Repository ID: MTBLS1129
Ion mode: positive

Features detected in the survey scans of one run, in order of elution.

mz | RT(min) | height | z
621.782 | 4.08 | 9.5e3 | 1
554.246 | 4.08 | 9.4e3 | -
620.794 | 4.08 | 8.5e3 | -
621.384 | 4.08 | 7.7e3 | -
622.576 | 4.08 | 7.2e3 | -
787.604 | 4.08 | 5.0e3 | -
621.985 | 4.08 | 5.0e3 | -
846.778 | 4.08 | 5.0e3 | 3
622.373 | 4.08 | 4.3e3 | -
772.718 | 4.08 | 4.2e3 | -
630.389 | 4.08 | 1.3e4 | -
629.396 | 4.08 | 1.1e4 | -
630.186 | 4.08 | 9.1e3 | -
629.599 | 4.08 | 8.5e3 | -
629.194 | 4.08 | 6.2e3 | -
631.583 | 4.08 | 6.2e3 | -
847.281 | 4.08 | 5.8e3 | -
629.797 | 4.08 | 5.6e3 | -
630.793 | 4.08 | 5.6e3 | -
783.226 | 4.08 | 4.3e3 | -
528.327 | 4.08 | 4.1e3 | -
630.593 | 4.09 | 1.0e4 | -
638.406 | 4.09 | 9.0e3 | -
640.188 | 4.09 | 8.2e3 | -
631.382 | 4.09 | 8.0e3 | -
639.597 | 4.09 | 6.5e3 | -
794.731 | 4.09 | 5.5e3 | -
640.591 | 4.09 | 4.8e3 | -
529.160 | 4.09 | 4.3e3 | -
639.193 | 4.09 | 1.4e4 | -
639.392 | 4.09 | 1.2e4 | 1
638.201 | 4.09 | 1.0e4 | -
647.207 | 4.09 | 9.5e3 | -
638.997 | 4.09 | 9.3e3 | -
543.007 | 4.09 | 8.6e3 | -
535.665 | 4.09 | 6.7e3 | -
646.807 | 4.09 | 6.6e3 | -
536.497 | 4.09 | 6.5e3 | -
639.990 | 4.09 | 6.5e3 | -
793.247 | 4.09 | 5.9e3 | 2
794.478 | 4.09 | 5.8e3 | -
638.603 | 4.09 | 5.2e3 | -
535.502 | 4.09 | 4.7e3 | 3
804.000 | 4.09 | 4.3e3 | 2
647.997 | 4.10 | 1.5e4 | -
647.008 | 4.10 | 1.1e4 | -
648.201 | 4.10 | 1.1e4 | -
647.800 | 4.10 | 1.1e4 | -
648.990 | 4.10 | 9.9e3 | -
649.195 | 4.10 | 8.5e3 | -
543.831 | 4.10 | 8.1e3 | 3
543.174 | 4.10 | 7.5e3 | -
648.405 | 4.10 | 6.5e3 | -
648.791 | 4.10 | 6.2e3 | -
543.669 | 4.10 | 5.9e3 | 3
805.243 | 4.10 | 5.1e3 | 2
542.178 | 4.10 | 4.7e3 | 3
547.671 | 4.10 | 4.3e3 | -
542.016 | 4.10 | 4.1e3 | 2
656.808 | 4.10 | 1.6e4 | -
655.814 | 4.10 | 1.2e4 | -
550.340 | 4.10 | 1.1e4 | 3
657.007 | 4.10 | 1.1e4 | -
656.602 | 4.10 | 9.8e3 | 1
657.797 | 4.10 | 9.0e3 | -
656.012 | 4.10 | 8.8e3 | -
550.177 | 4.10 | 7.8e3 | 3
551.002 | 4.10 | 7.4e3 | -
657.997 | 4.10 | 6.9e3 | -
657.209 | 4.10 | 6.9e3 | -
816.494 | 4.10 | 6.6e3 | -
549.521 | 4.10 | 6.5e3 | -
815.254 | 4.10 | 6.1e3 | -
147.035 | 4.10 | 4.6e3 | -
665.610 | 4.11 | 1.5e4 | -
557.680 | 4.11 | 1.5e4 | -
664.618 | 4.11 | 1.3e4 | -
665.807 | 4.11 | 1.1e4 | 1
557.845 | 4.11 | 1.0e4 | -
665.415 | 4.11 | 8.7e3 | -
655.614 | 4.11 | 7.2e3 | -
558.338 | 4.11 | 7.1e3 | 3
827.503 | 4.11 | 6.8e3 | -
666.012 | 4.11 | 6.5e3 | -
558.840 | 4.11 | 5.9e3 | 3
554.843 | 4.11 | 5.8e3 | 3
827.754 | 4.11 | 5.6e3 | -
665.017 | 4.11 | 5.6e3 | -
556.685 | 4.11 | 4.8e3 | 3
557.192 | 4.11 | 4.8e3 | -
554.668 | 4.11 | 4.4e3 | 2
559.334 | 4.11 | 4.3e3 | -
558.179 | 4.11 | 4.0e3 | -
674.414 | 4.12 | 1.4e4 | -
673.423 | 4.12 | 1.1e4 | -
564.192 | 4.12 | 9.9e3 | 3
673.625 | 4.12 | 9.5e3 | -
564.853 | 4.12 | 8.6e3 | 3
566.675 | 4.12 | 7.3e3 | -
673.224 | 4.12 | 7.3e3 | -
837.267 | 4.12 | 6.8e3 | -
562.176 | 4.12 | 6.7e3 | -
838.758 | 4.12 | 6.6e3 | -
674.817 | 4.12 | 6.5e3 | -
838.512 | 4.12 | 6.4e3 | 2
675.212 | 4.12 | 6.4e3 | -
673.824 | 4.12 | 6.1e3 | -
666.408 | 4.12 | 5.8e3 | -
664.416 | 4.12 | 5.5e3 | -
564.028 | 4.12 | 5.4e3 | 2
555.670 | 4.12 | 4.2e3 | -
565.020 | 4.12 | 1.4e4 | 3
682.230 | 4.12 | 1.2e4 | -
674.614 | 4.12 | 1.2e4 | 1
571.531 | 4.12 | 1.1e4 | 2
683.422 | 4.12 | 1.1e4 | -
565.848 | 4.12 | 1.1e4 | 3
571.698 | 4.12 | 9.9e3 | -
682.428 | 4.12 | 9.8e3 | -
684.416 | 4.12 | 8.8e3 | -
674.216 | 4.12 | 8.6e3 | -
683.627 | 4.12 | 8.4e3 | -
565.678 | 4.12 | 8.4e3 | 2
675.409 | 4.12 | 8.4e3 | -
569.679 | 4.12 | 6.8e3 | 2
849.767 | 4.12 | 5.7e3 | 1
682.632 | 4.12 | 5.5e3 | -
572.354 | 4.13 | 1.5e4 | 3
683.221 | 4.13 | 1.4e4 | -
573.181 | 4.13 | 1.3e4 | 2
572.188 | 4.13 | 1.2e4 | 3
573.016 | 4.13 | 9.0e3 | 3
296.116 | 4.13 | 8.4e3 | -
578.867 | 4.13 | 8.3e3 | -
574.177 | 4.13 | 6.5e3 | 1
569.516 | 4.13 | 6.2e3 | -
849.517 | 4.13 | 5.9e3 | -
684.014 | 4.13 | 5.5e3 | -
859.531 | 4.13 | 5.4e3 | -
848.533 | 4.13 | 5.4e3 | -
576.681 | 4.13 | 4.9e3 | -
576.035 | 4.13 | 4.9e3 | -
571.360 | 4.13 | 4.7e3 | -
577.680 | 4.13 | 4.6e3 | -
569.346 | 4.13 | 3.9e3 | -
587.035 | 4.13 | 1.9e4 | -
579.693 | 4.13 | 1.8e4 | -
692.022 | 4.13 | 1.4e4 | 1
580.519 | 4.13 | 1.3e4 | 3
579.861 | 4.13 | 1.3e4 | -
586.204 | 4.13 | 1.2e4 | 3
692.226 | 4.13 | 1.1e4 | -
579.036 | 4.13 | 1.1e4 | 2
587.691 | 4.13 | 1.0e4 | 3
691.828 | 4.13 | 1.0e4 | -
691.235 | 4.13 | 9.7e3 | -
580.352 | 4.13 | 8.6e3 | 3
693.217 | 4.13 | 7.8e3 | -
701.232 | 4.13 | 7.5e3 | -
584.190 | 4.13 | 7.4e3 | -
859.280 | 4.13 | 6.8e3 | 2
692.432 | 4.13 | 6.7e3 | -
581.348 | 4.13 | 6.7e3 | 3
702.026 | 4.13 | 6.5e3 | -
578.698 | 4.13 | 6.4e3 | -
860.769 | 4.13 | 6.1e3 | -
691.431 | 4.13 | 5.9e3 | -
690.828 | 4.13 | 5.6e3 | -
583.186 | 4.13 | 5.2e3 | -
692.819 | 4.13 | 5.0e3 | -
583.698 | 4.13 | 4.7e3 | -
584.539 | 4.13 | 4.4e3 | -
595.193 | 4.14 | 1.4e4 | 1
587.857 | 4.14 | 1.4e4 | -
700.833 | 4.14 | 1.3e4 | 1
586.865 | 4.14 | 1.2e4 | 3
701.033 | 4.14 | 1.1e4 | -
708.843 | 4.14 | 9.4e3 | -
588.683 | 4.14 | 9.3e3 | -
700.037 | 4.14 | 8.9e3 | -
587.366 | 4.14 | 8.0e3 | -
700.629 | 4.14 | 7.8e3 | 1
710.629 | 4.14 | 7.5e3 | -
586.040 | 4.14 | 7.2e3 | 3
299.110 | 4.14 | 6.8e3 | -
882.537 | 4.14 | 6.3e3 | -
870.285 | 4.14 | 6.3e3 | 2
871.525 | 4.14 | 6.1e3 | 2
590.701 | 4.14 | 6.0e3 | -
700.239 | 4.14 | 6.0e3 | -
871.775 | 4.14 | 5.3e3 | -
710.040 | 4.14 | 4.9e3 | -
702.223 | 4.14 | 4.9e3 | -
699.638 | 4.14 | 4.7e3 | -
594.374 | 4.14 | 1.8e4 | 3
593.546 | 4.14 | 1.5e4 | -
602.697 | 4.14 | 1.3e4 | -
594.202 | 4.14 | 1.3e4 | 3
709.636 | 4.14 | 1.2e4 | -
595.363 | 4.14 | 1.1e4 | -
699.837 | 4.14 | 1.1e4 | -
593.706 | 4.14 | 1.1e4 | -
708.646 | 4.14 | 9.9e3 | -
709.436 | 4.14 | 8.3e3 | -
595.543 | 4.14 | 8.1e3 | -
598.199 | 4.14 | 7.8e3 | 2
591.527 | 4.14 | 7.0e3 | -
881.302 | 4.14 | 6.1e3 | -
593.375 | 4.14 | 5.6e3 | -
990.935 | 4.14 | 5.3e3 | -
598.048 | 4.14 | 5.3e3 | -
708.443 | 4.14 | 5.0e3 | -
591.044 | 4.14 | 4.9e3 | -
710.429 | 4.14 | 4.7e3 | -
808.581 | 4.14 | 4.7e3 | -
597.693 | 4.14 | 4.1e3 | -
601.709 | 4.15 | 2.1e4 | 3
601.871 | 4.15 | 1.7e4 | 2
602.532 | 4.15 | 1.4e4 | 1
718.442 | 4.15 | 9.5e3 | -
718.642 | 4.15 | 8.9e3 | 1
600.714 | 4.15 | 8.8e3 | 3
601.217 | 4.15 | 8.0e3 | 3
717.650 | 4.15 | 7.7e3 | -
726.455 | 4.15 | 7.5e3 | -
782.566 | 4.15 | 6.7e3 | 1
718.841 | 4.15 | 6.0e3 | -
717.849 | 4.15 | 5.8e3 | -
719.434 | 4.15 | 5.8e3 | -
603.360 | 4.15 | 5.6e3 | -
594.046 | 4.15 | 4.8e3 | -
709.042 | 4.15 | 4.3e3 | -
609.870 | 4.15 | 1.3e4 | 3
608.218 | 4.15 | 1.2e4 | 3
608.880 | 4.15 | 1.0e4 | 3
609.376 | 4.15 | 9.7e3 | 3
727.246 | 4.15 | 9.2e3 | 1
610.699 | 4.15 | 8.2e3 | 1
726.255 | 4.15 | 8.0e3 | -
727.447 | 4.15 | 7.7e3 | -
727.051 | 4.15 | 5.4e3 | -
726.655 | 4.15 | 5.0e3 | -
993.108 | 4.15 | 4.8e3 | -
727.645 | 4.15 | 4.7e3 | -
735.462 | 4.15 | 4.6e3 | -
892.313 | 4.15 | 4.6e3 | -
606.549 | 4.15 | 4.4e3 | -
726.051 | 4.15 | 4.3e3 | -
531.609 | 4.15 | 4.0e3 | -
605.708 | 4.15 | 4.0e3 | -
609.051 | 4.16 | 1.9e4 | -
616.384 | 4.16 | 1.6e4 | 3
617.210 | 4.16 | 1.3e4 | 3
615.725 | 4.16 | 1.3e4 | -
608.052 | 4.16 | 8.2e3 | 3
744.863 | 4.16 | 6.9e3 | -
735.262 | 4.16 | 6.8e3 | -
735.060 | 4.16 | 6.8e3 | -
613.708 | 4.16 | 6.1e3 | -
618.203 | 4.16 | 6.0e3 | -
736.448 | 4.16 | 5.8e3 | -
615.888 | 4.16 | 5.5e3 | -
612.714 | 4.16 | 5.4e3 | -
735.848 | 4.16 | 5.4e3 | 1
737.241 | 4.16 | 5.0e3 | -
914.569 | 4.16 | 4.5e3 | -
893.527 | 4.16 | 4.4e3 | -
604.193 | 4.16 | 4.1e3 | -
613.057 | 4.16 | 4.0e3 | -
623.719 | 4.16 | 1.5e4 | 3
624.710 | 4.16 | 1.2e4 | 1
616.218 | 4.16 | 1.1e4 | 3
623.063 | 4.16 | 1.0e4 | 2
615.563 | 4.16 | 1.0e4 | 2
624.547 | 4.16 | 1.0e4 | 3
622.894 | 4.16 | 8.0e3 | 3
736.049 | 4.16 | 7.9e3 | 1
745.053 | 4.16 | 7.8e3 | -
743.865 | 4.16 | 6.0e3 | -
622.726 | 4.16 | 5.3e3 | -
754.852 | 4.16 | 4.7e3 | -
744.657 | 4.16 | 4.5e3 | -
631.064 | 4.17 | 1.4e4 | -
630.233 | 4.17 | 1.0e4 | 3
753.863 | 4.17 | 7.1e3 | -
632.219 | 4.17 | 6.8e3 | -
632.711 | 4.17 | 5.7e3 | 1
752.869 | 4.17 | 5.2e3 | -
631.570 | 4.17 | 4.8e3 | -
745.258 | 4.17 | 4.8e3 | -
549.917 | 4.17 | 4.4e3 | -
810.598 | 4.17 | 4.1e3 | -
538.045 | 4.17 | 4.1e3 | -
753.468 | 4.17 | 4.0e3 | -
177.955 | 4.17 | 3.9e3 | -
936.329 | 4.17 | 3.9e3 | 2
638.395 | 4.17 | 1.2e4 | 3
637.570 | 4.17 | 1.0e4 | 2
637.736 | 4.17 | 8.5e3 | 3
639.390 | 4.17 | 8.5e3 | -
638.231 | 4.17 | 8.5e3 | 3
630.891 | 4.17 | 8.0e3 | 3
549.773 | 4.17 | 7.9e3 | -
631.392 | 4.17 | 7.1e3 | 2
631.717 | 4.17 | 6.6e3 | 3
762.464 | 4.17 | 6.4e3 | -
375.234 | 4.17 | 6.0e3 | -
630.070 | 4.17 | 5.9e3 | 3
752.670 | 4.17 | 5.9e3 | -
762.665 | 4.17 | 5.3e3 | -
642.072 | 4.17 | 4.6e3 | -
553.627 | 4.17 | 4.5e3 | -
640.217 | 4.17 | 4.1e3 | 1
639.222 | 4.18 | 9.1e3 | -
646.071 | 4.18 | 8.7e3 | -
645.075 | 4.18 | 8.7e3 | -
646.728 | 4.18 | 7.8e3 | -
653.071 | 4.18 | 7.7e3 | 2
646.561 | 4.18 | 6.6e3 | -
644.907 | 4.18 | 6.2e3 | -
556.771 | 4.18 | 6.1e3 | -
556.068 | 4.18 | 5.6e3 | -
771.273 | 4.18 | 4.9e3 | -
557.621 | 4.18 | 4.5e3 | -
770.485 | 4.18 | 4.4e3 | -
556.205 | 4.18 | 4.3e3 | -
645.897 | 4.18 | 9.8e3 | -
652.244 | 4.18 | 6.0e3 | 3
652.904 | 4.18 | 5.3e3 | -
563.202 | 4.18 | 4.9e3 | -
563.061 | 4.18 | 4.8e3 | -
562.493 | 4.18 | 4.5e3 | -
653.728 | 4.18 | 4.5e3 | 3
562.925 | 4.18 | 4.0e3 | -
660.405 | 4.19 | 7.2e3 | 3
661.236 | 4.19 | 6.3e3 | -
653.897 | 4.19 | 6.0e3 | 3
575.639 | 4.19 | 5.4e3 | -
569.349 | 4.19 | 5.3e3 | -
659.585 | 4.19 | 5.3e3 | 2
575.788 | 4.19 | 5.2e3 | -
758.575 | 4.19 | 5.1e3 | 1
659.753 | 4.19 | 4.2e3 | 3
563.765 | 4.19 | 4.2e3 | -
667.741 | 4.19 | 5.7e3 | -
574.932 | 4.19 | 5.5e3 | -
568.784 | 4.19 | 5.4e3 | -
668.089 | 4.19 | 4.6e3 | -
668.739 | 4.19 | 4.5e3 | -
667.093 | 4.19 | 4.3e3 | -
668.573 | 4.19 | 3.9e3 | -
213.145 | 4.20 | 6.1e3 | -
593.946 | 4.20 | 4.6e3 | -
587.649 | 4.20 | 4.6e3 | -
675.082 | 4.20 | 4.5e3 | -
587.510 | 4.20 | 4.5e3 | -
588.218 | 4.20 | 4.0e3 | -
594.513 | 4.20 | 3.9e3 | -
594.646 | 4.20 | 4.6e3 | -
471.183 | 4.21 | 2.6e4 | 1
357.137 | 4.21 | 4.9e3 | -
600.949 | 4.21 | 4.0e3 | -
255.942 | 4.23 | 1.0e4 | -
226.178 | 4.23 | 7.6e3 | -
261.110 | 4.23 | 6.9e3 | -
177.952 | 4.24 | 4.6e3 | -
307.180 | 4.25 | 4.1e3 | -
836.681 | 4.27 | 4.1e3 | -
470.135 | 4.27 | 6.4e3 | -
758.570 | 4.27 | 4.5e3 | 1
479.141 | 4.28 | 3.1e4 | 1
439.164 | 4.28 | 6.4e3 | -
472.131 | 4.28 | 6.3e3 | -
189.119 | 4.28 | 5.5e3 | -
202.215 | 4.29 | 1.1e4 | -
290.074 | 4.29 | 1.0e4 | -
353.230 | 4.31 | 7.4e3 | -
369.193 | 4.32 | 4.6e3 | -
239.966 | 4.32 | 7.2e3 | -
272.933 | 4.34 | 7.8e3 | -
918.492 | 4.34 | 4.4e3 | -
262.236 | 4.35 | 1.4e4 | -
199.183 | 4.35 | 2.0e4 | 1
841.957 | 4.36 | 5.0e3 | -
126.994 | 4.37 | 4.4e3 | -
602.308 | 4.37 | 3.9e3 | -
504.262 | 4.38 | 2.7e4 | 1
488.293 | 4.38 | 2.2e4 | 1
337.250 | 4.38 | 7.1e3 | -
243.628 | 4.38 | 5.0e3 | -
448.306 | 4.38 | 4.2e3 | -
163.073 | 4.40 | 4.1e3 | -
246.151 | 4.41 | 2.8e4 | -
216.098 | 4.42 | 6.4e3 | -
126.990 | 4.42 | 5.1e3 | -
177.951 | 4.42 | 4.5e3 | -
231.907 | 4.43 | 6.9e3 | -
210.185 | 4.43 | 4.7e3 | -
464.281 | 4.49 | 5.7e3 | 1
126.992 | 4.51 | 4.9e3 | -
